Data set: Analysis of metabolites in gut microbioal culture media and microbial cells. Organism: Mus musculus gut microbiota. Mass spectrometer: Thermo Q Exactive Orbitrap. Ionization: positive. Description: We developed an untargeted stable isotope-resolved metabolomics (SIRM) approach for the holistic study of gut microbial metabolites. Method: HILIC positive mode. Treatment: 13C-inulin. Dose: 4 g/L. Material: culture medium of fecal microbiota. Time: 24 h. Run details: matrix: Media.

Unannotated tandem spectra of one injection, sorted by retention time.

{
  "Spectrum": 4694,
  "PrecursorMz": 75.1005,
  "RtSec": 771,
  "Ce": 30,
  "mz_array": [58.0660, 73.0849, 75.1005, 59.0685],
  "intensity_array": [999, 532, 459, 98]
}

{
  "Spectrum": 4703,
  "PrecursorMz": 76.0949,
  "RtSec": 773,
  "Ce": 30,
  "mz_array": [74.0972, 76.0949, 58.0660],
  "intensity_array": [999, 643, 281]
}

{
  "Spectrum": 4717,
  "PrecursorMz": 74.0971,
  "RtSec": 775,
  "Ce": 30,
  "mz_array": [74.0971, 72.0815, 55.0551],
  "intensity_array": [999, 891, 46]
}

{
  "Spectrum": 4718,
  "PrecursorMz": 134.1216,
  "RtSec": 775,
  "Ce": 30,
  "mz_array": [116.0982, 72.0815, 74.0518, 117.1015, 118.1050],
  "intensity_array": [999, 365, 168, 69, 51]
}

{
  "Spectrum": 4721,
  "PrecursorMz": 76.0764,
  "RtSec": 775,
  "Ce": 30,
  "mz_array": [74.0971, 58.0660],
  "intensity_array": [999, 193]
}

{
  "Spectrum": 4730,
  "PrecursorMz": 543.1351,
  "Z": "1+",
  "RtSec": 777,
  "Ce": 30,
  "mz_array": [499.1465, 370.1032, 500.1495, 370.1222, 465.1588, 352.0931, 371.1058, 336.1165, 324.0979],
  "intensity_array": [999, 415, 245, 223, 98, 85, 63, 59, 58]
}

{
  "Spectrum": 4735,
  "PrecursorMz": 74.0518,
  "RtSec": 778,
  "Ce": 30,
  "mz_array": [72.0815, 55.0551],
  "intensity_array": [999, 47]
}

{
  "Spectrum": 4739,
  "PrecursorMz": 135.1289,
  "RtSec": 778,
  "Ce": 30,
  "mz_array": [116.0982, 72.0815, 133.1246, 74.0518, 118.1049, 117.1015, 119.1082, 76.0949],
  "intensity_array": [999, 369, 218, 171, 101, 100, 50, 48]
}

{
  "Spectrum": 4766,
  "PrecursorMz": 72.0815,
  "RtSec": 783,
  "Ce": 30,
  "mz_array": [72.0815, 55.0551, 70.0659, 57.0582],
  "intensity_array": [999, 54, 11, 9]
}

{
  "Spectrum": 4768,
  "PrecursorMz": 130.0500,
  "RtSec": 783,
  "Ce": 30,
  "mz_array": [114.0916, 72.0815, 72.0451],
  "intensity_array": [999, 332, 136]
}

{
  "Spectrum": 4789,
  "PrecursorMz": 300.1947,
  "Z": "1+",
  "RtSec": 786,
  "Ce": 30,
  "mz_array": [212.0949, 213.0985],
  "intensity_array": [999, 83]
}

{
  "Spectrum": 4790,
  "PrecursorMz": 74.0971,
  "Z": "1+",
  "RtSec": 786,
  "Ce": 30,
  "mz_array": [74.0971, 72.0815, 55.0551],
  "intensity_array": [999, 490, 27]
}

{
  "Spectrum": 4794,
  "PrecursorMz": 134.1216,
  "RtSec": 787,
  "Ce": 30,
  "mz_array": [116.0983, 72.0815, 74.0518, 117.1015, 118.1050, 115.0950],
  "intensity_array": [999, 341, 156, 57, 51, 42]
}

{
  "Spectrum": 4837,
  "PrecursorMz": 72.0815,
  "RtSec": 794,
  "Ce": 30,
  "mz_array": [72.0815, 55.0551, 57.0581, 70.0659],
  "intensity_array": [999, 60, 13, 12]
}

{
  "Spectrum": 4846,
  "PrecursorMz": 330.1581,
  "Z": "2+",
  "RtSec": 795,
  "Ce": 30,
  "mz_array": [129.1023, 212.0950, 84.0814, 426.1726, 354.1885, 89.1080, 200.1309, 72.0815, 315.1743, 249.1552, 106.0502, 380.1671, 427.1755, 130.0863],
  "intensity_array": [999, 655, 516, 368, 240, 213, 196, 173, 122, 120, 113, 106, 102, 98]
}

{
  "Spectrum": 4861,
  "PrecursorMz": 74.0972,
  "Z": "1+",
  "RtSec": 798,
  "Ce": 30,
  "mz_array": [74.0971, 72.0815, 55.0551],
  "intensity_array": [999, 540, 32]
}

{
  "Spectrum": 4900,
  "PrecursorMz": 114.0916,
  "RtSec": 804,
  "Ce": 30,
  "mz_array": [114.0916, 72.0815, 70.0659, 72.0451, 96.0812, 55.0551, 60.0452, 68.0502, 74.0518, 73.0485, 98.0968, 97.0652, 112.0759, 69.0707],
  "intensity_array": [999, 457, 301, 178, 151, 103, 54, 47, 44, 42, 38, 34, 31, 28]
}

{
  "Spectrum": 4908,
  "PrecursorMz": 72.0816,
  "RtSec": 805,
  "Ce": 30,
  "mz_array": [72.0815, 55.0551, 57.0582, 70.0659],
  "intensity_array": [999, 55, 12, 10]
}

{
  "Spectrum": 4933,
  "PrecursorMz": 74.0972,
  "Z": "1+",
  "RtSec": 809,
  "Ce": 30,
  "mz_array": [74.0972, 72.0815, 55.0552],
  "intensity_array": [999, 475, 29]
}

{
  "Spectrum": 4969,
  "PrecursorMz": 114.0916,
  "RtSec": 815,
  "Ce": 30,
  "mz_array": [114.0915, 72.0815, 70.0659, 72.0451, 96.0812, 55.0551, 68.0503, 60.0452, 112.0759, 97.0652, 74.0518, 73.0484, 69.0706, 58.0660],
  "intensity_array": [999, 437, 342, 164, 150, 90, 58, 50, 48, 47, 42, 42, 36, 33]
}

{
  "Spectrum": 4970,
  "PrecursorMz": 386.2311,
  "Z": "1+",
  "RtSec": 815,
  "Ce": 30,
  "mz_array": [212.0949, 175.1440, 213.0985],
  "intensity_array": [999, 139, 71]
}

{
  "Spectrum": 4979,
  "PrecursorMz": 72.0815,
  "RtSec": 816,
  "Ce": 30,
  "mz_array": [72.0815, 55.0551, 57.0582, 70.0659],
  "intensity_array": [999, 60, 12, 12]
}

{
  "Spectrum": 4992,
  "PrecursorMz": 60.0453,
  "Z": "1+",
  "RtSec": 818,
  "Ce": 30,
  "mz_array": [60.0452, 58.0660],
  "intensity_array": [999, 312]
}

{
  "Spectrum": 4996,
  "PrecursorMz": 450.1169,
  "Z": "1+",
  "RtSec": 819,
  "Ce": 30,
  "mz_array": [146.0269, 275.0692, 102.0553, 148.0603, 147.0305, 259.0921, 130.0499],
  "intensity_array": [999, 282, 92, 72, 53, 44, 41]
}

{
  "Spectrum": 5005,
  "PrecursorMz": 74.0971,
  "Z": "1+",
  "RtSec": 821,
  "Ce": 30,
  "mz_array": [74.0971, 72.0815, 55.0551],
  "intensity_array": [999, 411, 20]
}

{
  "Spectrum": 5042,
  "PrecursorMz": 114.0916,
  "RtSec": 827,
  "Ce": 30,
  "mz_array": [114.0916, 72.0815, 70.0659, 72.0451, 96.0812, 55.0551, 68.0503, 97.0652, 60.0453, 112.0759, 69.0706, 73.0484, 74.0518, 98.0968],
  "intensity_array": [999, 411, 316, 165, 150, 89, 53, 53, 47, 45, 44, 43, 32, 28]
}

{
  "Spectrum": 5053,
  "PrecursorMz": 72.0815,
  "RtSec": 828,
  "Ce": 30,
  "mz_array": [72.0815, 55.0551, 57.0582, 70.0659],
  "intensity_array": [999, 59, 12, 12]
}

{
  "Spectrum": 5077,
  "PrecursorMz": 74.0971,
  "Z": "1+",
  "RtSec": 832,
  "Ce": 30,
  "mz_array": [74.0971, 72.0815, 55.0551],
  "intensity_array": [999, 414, 20]
}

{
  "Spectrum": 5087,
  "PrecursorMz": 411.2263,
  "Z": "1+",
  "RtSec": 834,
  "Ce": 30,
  "mz_array": [212.0949, 213.0986],
  "intensity_array": [999, 73]
}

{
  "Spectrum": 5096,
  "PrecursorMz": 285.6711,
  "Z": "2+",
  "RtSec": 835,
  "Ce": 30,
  "mz_array": [84.0450, 203.1501, 268.1769, 129.1022, 212.0948, 84.0813, 209.1283, 285.6709, 70.0659, 331.2449, 72.0815, 129.0660, 239.1389, 269.1495],
  "intensity_array": [999, 731, 625, 612, 584, 547, 443, 442, 427, 377, 374, 373, 257, 220]
}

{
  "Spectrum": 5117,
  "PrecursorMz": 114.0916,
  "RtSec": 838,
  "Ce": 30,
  "mz_array": [114.0916, 72.0815, 70.0659, 72.0451, 96.0812, 55.0551, 60.0453, 68.0502, 97.0652, 74.0518, 69.0707, 73.0484, 112.0759, 98.0968],
  "intensity_array": [999, 395, 276, 164, 141, 82, 55, 45, 43, 42, 37, 36, 31, 28]
}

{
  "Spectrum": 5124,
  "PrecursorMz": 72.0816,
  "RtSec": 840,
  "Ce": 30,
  "mz_array": [72.0815, 55.0551, 70.0659, 57.0582],
  "intensity_array": [999, 49, 12, 10]
}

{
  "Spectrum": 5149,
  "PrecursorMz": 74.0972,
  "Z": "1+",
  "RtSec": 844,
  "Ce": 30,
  "mz_array": [74.0971, 72.0815, 55.0551],
  "intensity_array": [999, 479, 22]
}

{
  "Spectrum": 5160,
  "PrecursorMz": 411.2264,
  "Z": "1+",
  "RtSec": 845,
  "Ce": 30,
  "mz_array": [212.0949, 213.0986],
  "intensity_array": [999, 83]
}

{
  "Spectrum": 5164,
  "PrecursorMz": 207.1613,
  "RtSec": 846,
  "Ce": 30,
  "mz_array": [130.0863, 84.0814, 207.1613, 205.1546, 163.1432, 131.0896, 145.1326],
  "intensity_array": [999, 637, 179, 68, 58, 44, 40]
}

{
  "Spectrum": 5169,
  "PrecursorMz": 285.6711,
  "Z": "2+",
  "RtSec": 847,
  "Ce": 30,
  "mz_array": [84.0450, 203.1502, 129.1023, 285.6711, 268.1766, 331.2450, 84.0814, 212.0946, 129.0659, 72.0815, 70.0659, 209.1281, 277.1579, 221.6422],
  "intensity_array": [999, 820, 586, 515, 486, 484, 484, 474, 407, 367, 348, 304, 271, 219]
}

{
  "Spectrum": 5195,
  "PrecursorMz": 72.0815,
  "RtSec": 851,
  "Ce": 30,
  "mz_array": [72.0815, 55.0551, 70.0659, 57.0582],
  "intensity_array": [999, 30, 8, 6]
}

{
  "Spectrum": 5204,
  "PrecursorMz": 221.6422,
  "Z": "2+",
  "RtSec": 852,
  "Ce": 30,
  "mz_array": [223.1440, 84.0814, 130.0863, 94.0656, 203.1499, 84.0450, 221.6421, 220.1082, 57.0708, 129.1022, 178.1223, 223.1562, 102.0553, 72.0815],
  "intensity_array": [999, 855, 740, 542, 485, 427, 427, 300, 284, 270, 203, 201, 191, 178]
}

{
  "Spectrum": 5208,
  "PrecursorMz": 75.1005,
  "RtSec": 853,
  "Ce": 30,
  "mz_array": [73.0849, 75.1005, 58.0661, 59.0685],
  "intensity_array": [999, 986, 209, 106]
}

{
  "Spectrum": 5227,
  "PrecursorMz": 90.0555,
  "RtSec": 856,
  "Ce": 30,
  "mz_array": [72.0815, 73.0848],
  "intensity_array": [999, 62]
}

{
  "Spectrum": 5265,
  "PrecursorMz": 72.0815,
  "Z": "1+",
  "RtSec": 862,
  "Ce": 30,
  "mz_array": [72.0815, 55.0551],
  "intensity_array": [999, 12]
}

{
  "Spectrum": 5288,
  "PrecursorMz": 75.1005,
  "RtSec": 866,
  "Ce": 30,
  "mz_array": [73.0849, 75.1004, 59.0685, 58.0660],
  "intensity_array": [999, 541, 71, 67]
}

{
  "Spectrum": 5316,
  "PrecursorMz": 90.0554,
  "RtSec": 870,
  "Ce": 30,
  "mz_array": [72.0815, 73.0848],
  "intensity_array": [999, 58]
}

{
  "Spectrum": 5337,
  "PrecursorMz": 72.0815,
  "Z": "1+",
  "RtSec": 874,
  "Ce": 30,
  "mz_array": [72.0815, 55.0551],
  "intensity_array": [999, 15]
}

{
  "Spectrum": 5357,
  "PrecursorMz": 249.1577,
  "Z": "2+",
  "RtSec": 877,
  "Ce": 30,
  "mz_array": [89.1079, 72.0815, 84.0450, 241.9870, 84.0813, 351.2388, 249.1575, 226.6470, 369.2496, 101.0713, 130.0500, 250.9874, 240.6444, 102.0554],
  "intensity_array": [999, 638, 598, 489, 462, 442, 398, 351, 337, 327, 307, 290, 264, 241]
}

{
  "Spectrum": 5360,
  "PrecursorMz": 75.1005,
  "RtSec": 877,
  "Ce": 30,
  "mz_array": [73.0849, 75.1004, 58.0661, 59.0686, 58.9959],
  "intensity_array": [999, 776, 108, 79, 72]
}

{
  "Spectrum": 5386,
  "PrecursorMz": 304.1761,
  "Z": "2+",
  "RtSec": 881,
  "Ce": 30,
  "mz_array": [304.1764, 245.1283, 220.1013, 269.1257, 257.0587, 72.0815, 70.0659, 287.1502, 239.0478, 246.1315, 90.0657, 84.0813, 150.0774, 268.1223],
  "intensity_array": [999, 535, 401, 339, 294, 133, 119, 119, 102, 98, 92, 91, 86, 76]
}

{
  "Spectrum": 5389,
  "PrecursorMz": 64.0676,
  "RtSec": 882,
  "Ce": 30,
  "mz_array": [64.0676, 62.0609],
  "intensity_array": [999, 195]
}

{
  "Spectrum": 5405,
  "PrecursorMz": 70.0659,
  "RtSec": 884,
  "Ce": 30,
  "mz_array": [70.0659, 68.0502],
  "intensity_array": [999, 30]
}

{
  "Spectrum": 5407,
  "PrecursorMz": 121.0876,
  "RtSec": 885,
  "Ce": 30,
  "mz_array": [74.0792, 121.0875, 76.0222, 76.0948, 73.0759, 86.9904, 105.0008, 58.9958, 93.0703, 73.0848, 119.0809, 76.0674],
  "intensity_array": [999, 380, 234, 213, 182, 88, 76, 70, 46, 46, 44, 43]
}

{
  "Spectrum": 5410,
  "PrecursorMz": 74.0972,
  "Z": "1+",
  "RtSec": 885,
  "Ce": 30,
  "mz_array": [74.0971, 72.0815, 55.0551],
  "intensity_array": [999, 575, 24]
}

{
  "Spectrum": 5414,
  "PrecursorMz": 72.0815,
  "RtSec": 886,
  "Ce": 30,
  "mz_array": [72.0815, 70.0659, 55.0551, 57.0582],
  "intensity_array": [999, 65, 40, 9]
}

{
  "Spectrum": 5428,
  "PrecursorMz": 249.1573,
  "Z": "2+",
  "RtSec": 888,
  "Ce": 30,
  "mz_array": [84.0450, 351.2385, 226.6469, 249.1575, 240.6441, 101.0713, 84.0813, 130.0499, 217.6416, 369.2490, 102.0553, 195.1307, 240.1703, 72.0815],
  "intensity_array": [999, 847, 707, 707, 592, 569, 564, 555, 521, 503, 396, 341, 261, 221]
}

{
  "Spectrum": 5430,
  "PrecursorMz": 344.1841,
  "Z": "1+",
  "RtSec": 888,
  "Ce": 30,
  "mz_array": [212.0949, 213.0986],
  "intensity_array": [999, 77]
}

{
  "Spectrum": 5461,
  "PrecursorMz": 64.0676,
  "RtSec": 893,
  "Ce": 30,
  "mz_array": [64.0676, 62.0609],
  "intensity_array": [999, 221]
}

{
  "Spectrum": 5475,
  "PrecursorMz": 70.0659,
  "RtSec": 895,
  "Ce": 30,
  "mz_array": [70.0659, 68.0502],
  "intensity_array": [999, 24]
}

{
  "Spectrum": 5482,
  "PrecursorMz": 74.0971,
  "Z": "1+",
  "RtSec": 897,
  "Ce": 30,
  "mz_array": [74.0971, 72.0815, 55.0551],
  "intensity_array": [999, 458, 24]
}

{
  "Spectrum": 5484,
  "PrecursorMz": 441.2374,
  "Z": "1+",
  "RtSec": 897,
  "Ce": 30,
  "mz_array": [212.0949, 213.0987, 309.1380],
  "intensity_array": [999, 79, 44]
}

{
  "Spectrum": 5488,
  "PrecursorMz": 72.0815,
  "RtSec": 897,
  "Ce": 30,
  "mz_array": [72.0815, 70.0659, 55.0551, 57.0582],
  "intensity_array": [999, 205, 47, 8]
}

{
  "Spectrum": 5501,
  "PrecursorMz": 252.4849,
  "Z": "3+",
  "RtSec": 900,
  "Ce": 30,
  "mz_array": [254.1607, 194.1287, 195.1127, 130.0863, 110.0715, 114.6074, 84.0814],
  "intensity_array": [999, 151, 115, 82, 61, 51, 49]
}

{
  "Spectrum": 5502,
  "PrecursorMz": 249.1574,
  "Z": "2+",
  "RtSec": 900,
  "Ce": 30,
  "mz_array": [72.0815, 84.0814, 84.0450, 226.6468, 351.2381, 100.1036, 240.6444, 101.1078, 241.9874, 249.1558, 130.0499, 101.0713, 217.6420, 102.0554],
  "intensity_array": [999, 704, 554, 460, 416, 409, 340, 317, 316, 316, 313, 286, 273, 257]
}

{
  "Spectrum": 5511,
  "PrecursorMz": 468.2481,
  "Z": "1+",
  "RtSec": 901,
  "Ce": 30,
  "mz_array": [212.0949, 213.0987],
  "intensity_array": [999, 68]
}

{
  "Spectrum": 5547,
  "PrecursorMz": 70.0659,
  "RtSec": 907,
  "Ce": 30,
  "mz_array": [70.0659, 68.0502],
  "intensity_array": [999, 35]
}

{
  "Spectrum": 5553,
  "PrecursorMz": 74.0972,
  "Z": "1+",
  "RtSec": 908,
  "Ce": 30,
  "mz_array": [74.0971, 72.0815, 55.0551],
  "intensity_array": [999, 354, 19]
}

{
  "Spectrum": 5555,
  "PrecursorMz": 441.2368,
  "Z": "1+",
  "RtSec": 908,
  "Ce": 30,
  "mz_array": [212.0949, 213.0985],
  "intensity_array": [999, 78]
}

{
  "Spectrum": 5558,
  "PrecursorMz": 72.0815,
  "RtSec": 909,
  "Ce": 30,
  "mz_array": [72.0815, 55.0551, 70.0659, 57.0582],
  "intensity_array": [999, 52, 51, 9]
}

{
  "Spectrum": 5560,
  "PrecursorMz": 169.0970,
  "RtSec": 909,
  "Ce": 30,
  "mz_array": [169.0970, 109.0651, 113.0348, 167.0815, 123.0806, 85.0402, 167.1542, 81.0705, 72.0815, 152.0705, 141.1022, 111.0443, 99.0921, 123.0554],
  "intensity_array": [999, 680, 339, 229, 203, 164, 159, 145, 120, 100, 97, 87, 76, 74]
}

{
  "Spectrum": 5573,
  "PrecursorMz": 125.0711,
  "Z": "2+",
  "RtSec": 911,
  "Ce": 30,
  "mz_array": [123.0805, 109.0763, 55.0551, 125.0710, 110.0715, 195.0875, 123.0916, 123.0553, 76.0948, 122.0714, 167.0925, 123.0995, 100.0247, 81.0453],
  "intensity_array": [999, 723, 655, 601, 472, 312, 282, 276, 263, 250, 245, 242, 202, 195]
}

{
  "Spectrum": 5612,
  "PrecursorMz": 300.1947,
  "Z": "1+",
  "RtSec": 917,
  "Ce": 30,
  "mz_array": [212.0949, 241.1180, 213.0985, 283.1400],
  "intensity_array": [999, 103, 80, 40]
}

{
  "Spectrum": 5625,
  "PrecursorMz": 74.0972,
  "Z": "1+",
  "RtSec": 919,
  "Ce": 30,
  "mz_array": [74.0971, 72.0815, 55.0551],
  "intensity_array": [999, 340, 16]
}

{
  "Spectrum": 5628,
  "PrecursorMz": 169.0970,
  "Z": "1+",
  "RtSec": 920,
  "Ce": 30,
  "mz_array": [169.0970, 113.0348, 109.0650, 167.0814, 85.0402, 136.1063, 141.1021, 123.0805, 123.0554, 74.0792, 84.0813, 81.0705, 167.1542, 152.0706],
  "intensity_array": [999, 381, 315, 288, 177, 160, 104, 101, 94, 84, 72, 70, 63, 45]
}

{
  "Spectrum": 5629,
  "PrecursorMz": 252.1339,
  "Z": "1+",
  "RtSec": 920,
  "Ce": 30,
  "mz_array": [84.0814, 130.0863, 252.1336, 123.0554, 131.0896, 85.0847, 72.0815],
  "intensity_array": [999, 844, 191, 81, 53, 51, 41]
}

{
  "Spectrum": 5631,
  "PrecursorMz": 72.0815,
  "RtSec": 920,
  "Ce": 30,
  "mz_array": [72.0815, 55.0551, 70.0659, 57.0582],
  "intensity_array": [999, 49, 30, 10]
}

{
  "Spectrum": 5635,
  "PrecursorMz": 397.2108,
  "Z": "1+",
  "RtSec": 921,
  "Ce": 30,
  "mz_array": [212.0948, 213.0986],
  "intensity_array": [999, 82]
}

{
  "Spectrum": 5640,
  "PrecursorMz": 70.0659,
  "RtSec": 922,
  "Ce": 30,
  "mz_array": [70.0659, 68.0503],
  "intensity_array": [999, 42]
}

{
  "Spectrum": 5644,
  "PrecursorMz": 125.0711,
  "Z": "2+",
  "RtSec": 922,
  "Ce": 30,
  "mz_array": [123.0805, 55.0551, 125.0710, 109.0763, 123.0554, 110.0715, 123.0997, 76.0949, 100.0247, 195.0874, 118.0349, 81.0453, 106.0768, 123.0918],
  "intensity_array": [999, 622, 560, 545, 465, 330, 304, 272, 258, 218, 208, 205, 201, 193]
}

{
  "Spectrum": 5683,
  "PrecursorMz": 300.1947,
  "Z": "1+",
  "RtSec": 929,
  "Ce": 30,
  "mz_array": [212.0948, 213.0985, 74.0792, 161.1128],
  "intensity_array": [999, 75, 47, 45]
}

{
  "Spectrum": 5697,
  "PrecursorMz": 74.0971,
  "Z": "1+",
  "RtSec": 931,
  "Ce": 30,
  "mz_array": [74.0971, 72.0815, 55.0551],
  "intensity_array": [999, 378, 22]
}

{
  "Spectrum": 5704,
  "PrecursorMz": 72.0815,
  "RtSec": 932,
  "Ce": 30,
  "mz_array": [72.0815, 55.0551, 70.0659, 57.0582],
  "intensity_array": [999, 48, 20, 9]
}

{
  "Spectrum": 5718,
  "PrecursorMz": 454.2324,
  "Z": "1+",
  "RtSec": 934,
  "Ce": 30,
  "mz_array": [212.0949, 213.0986],
  "intensity_array": [999, 73]
}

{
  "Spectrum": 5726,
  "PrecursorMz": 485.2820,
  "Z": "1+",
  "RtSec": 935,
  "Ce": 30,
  "mz_array": [243.1449, 226.1183, 209.0917, 244.1488],
  "intensity_array": [999, 219, 126, 109]
}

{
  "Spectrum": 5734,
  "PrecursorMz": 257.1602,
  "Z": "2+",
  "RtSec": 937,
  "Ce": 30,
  "mz_array": [129.1023, 86.0970, 84.0814, 259.1287, 223.1438, 240.1705, 257.1606, 72.0815, 212.0946, 254.1245, 400.2296, 255.1642, 271.1508, 240.1338],
  "intensity_array": [999, 951, 823, 551, 447, 331, 262, 261, 260, 258, 236, 225, 161, 153]
}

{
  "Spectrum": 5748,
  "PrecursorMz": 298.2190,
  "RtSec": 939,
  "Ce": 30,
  "mz_array": [212.0948, 161.1127, 117.1039, 74.0792, 160.1094, 84.0814, 298.2189, 239.1129, 73.0759, 130.0862, 116.1003],
  "intensity_array": [999, 916, 772, 738, 93, 70, 62, 58, 46, 45, 45]
}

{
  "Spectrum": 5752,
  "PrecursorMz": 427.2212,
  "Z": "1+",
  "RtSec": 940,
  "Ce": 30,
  "mz_array": [212.0950, 213.0987],
  "intensity_array": [999, 76]
}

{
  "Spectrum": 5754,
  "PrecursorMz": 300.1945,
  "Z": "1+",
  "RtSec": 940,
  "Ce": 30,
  "mz_array": [212.0950, 161.1128, 74.0793, 117.1039, 213.0985],
  "intensity_array": [999, 139, 133, 112, 78]
}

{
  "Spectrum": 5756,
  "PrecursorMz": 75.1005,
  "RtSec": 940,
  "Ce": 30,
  "mz_array": [75.1004, 73.0848],
  "intensity_array": [999, 362]
}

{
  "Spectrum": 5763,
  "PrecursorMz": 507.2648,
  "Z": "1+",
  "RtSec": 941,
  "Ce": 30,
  "mz_array": [265.1269, 266.1307, 283.1247],
  "intensity_array": [999, 115, 73]
}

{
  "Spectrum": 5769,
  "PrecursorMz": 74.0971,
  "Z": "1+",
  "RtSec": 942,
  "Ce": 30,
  "mz_array": [74.0971, 72.0815, 55.0551],
  "intensity_array": [999, 361, 18]
}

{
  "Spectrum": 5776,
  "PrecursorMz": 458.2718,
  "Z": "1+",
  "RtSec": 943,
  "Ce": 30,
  "mz_array": [243.1449, 226.1183, 214.0909, 216.1342, 209.0921, 244.1488],
  "intensity_array": [999, 191, 147, 125, 105, 88]
}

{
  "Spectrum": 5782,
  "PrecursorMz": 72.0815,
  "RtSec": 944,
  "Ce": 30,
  "mz_array": [72.0815, 55.0551, 70.0659, 57.0582],
  "intensity_array": [999, 53, 16, 13]
}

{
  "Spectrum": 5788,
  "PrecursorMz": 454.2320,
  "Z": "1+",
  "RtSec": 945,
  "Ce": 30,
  "mz_array": [212.0949, 213.0985],
  "intensity_array": [999, 81]
}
